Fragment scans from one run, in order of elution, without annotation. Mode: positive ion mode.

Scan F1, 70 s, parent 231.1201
84.960 : 1
85.030 : 1
87.045 : 1
171.065 : 2
174.130 : 1
187.089 : 1
192.913 : 1
208.961 : 1
214.059 : 3
231.124 : 100

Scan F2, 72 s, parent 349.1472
105.960 : 1
136.063 : 6
140.070 : 11
155.071 : 2
173.082 : 2
349.146 : 100

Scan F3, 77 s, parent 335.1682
131.781 : 1
200.997 : 1
244.940 : 1
335.168 : 100

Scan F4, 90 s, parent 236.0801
89.060 : 18
133.088 : 14
155.070 : 29
183.915 : 23
193.006 : 22
201.923 : 25
203.941 : 18
213.922 : 100
231.933 : 17
236.080 : 31

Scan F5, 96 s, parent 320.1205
129.054 : 49
163.029 : 16
207.055 : 19
214.061 : 62
232.073 : 65
261.131 : 100
277.098 : 25
289.126 : 20
303.100 : 60
303.145 : 27

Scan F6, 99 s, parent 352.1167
75.205 : 2
89.060 : 3
103.077 : 3
233.708 : 3
352.116 : 100

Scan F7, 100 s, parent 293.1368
87.045 : 5
88.077 : 6
125.108 : 4
136.077 : 3
141.104 : 3
149.073 : 3
166.099 : 5
259.147 : 5
276.138 : 4
293.137 : 100

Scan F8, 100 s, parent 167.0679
84.960 : 59
102.971 : 13
116.966 : 24
120.981 : 8
123.092 : 16
126.091 : 100
127.075 : 7
139.982 : 22
149.071 : 17
167.067 : 7

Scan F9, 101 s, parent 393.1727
140.070 : 5
149.023 : 23
150.027 : 12
151.030 : 2
155.071 : 1
167.036 : 2
173.083 : 1
315.798 : 1
365.876 : 1
393.173 : 100

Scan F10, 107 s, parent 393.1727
93.122 : 1
128.875 : 1
140.068 : 12
149.023 : 23
150.027 : 14
151.029 : 2
253.054 : 1
393.172 : 100

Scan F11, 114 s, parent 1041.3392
279.081 : 28
295.046 : 32
313.056 : 34
335.038 : 64
423.093 : 34
463.086 : 72
551.138 : 79
573.120 : 94
701.167 : 100
702.170 : 28

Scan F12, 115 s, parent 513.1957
151.034 : 19
173.018 : 6
257.050 : 17
257.099 : 14
259.075 : 5
279.081 : 100
280.084 : 14

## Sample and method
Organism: Homo sapiens
Acquired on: Q Exactive
Study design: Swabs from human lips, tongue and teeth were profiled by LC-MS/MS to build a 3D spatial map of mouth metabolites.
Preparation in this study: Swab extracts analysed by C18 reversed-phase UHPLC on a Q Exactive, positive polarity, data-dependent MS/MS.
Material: mouth swab
Method: C18 RP-UHPLC, Q Exactive, positive mode
Dataset: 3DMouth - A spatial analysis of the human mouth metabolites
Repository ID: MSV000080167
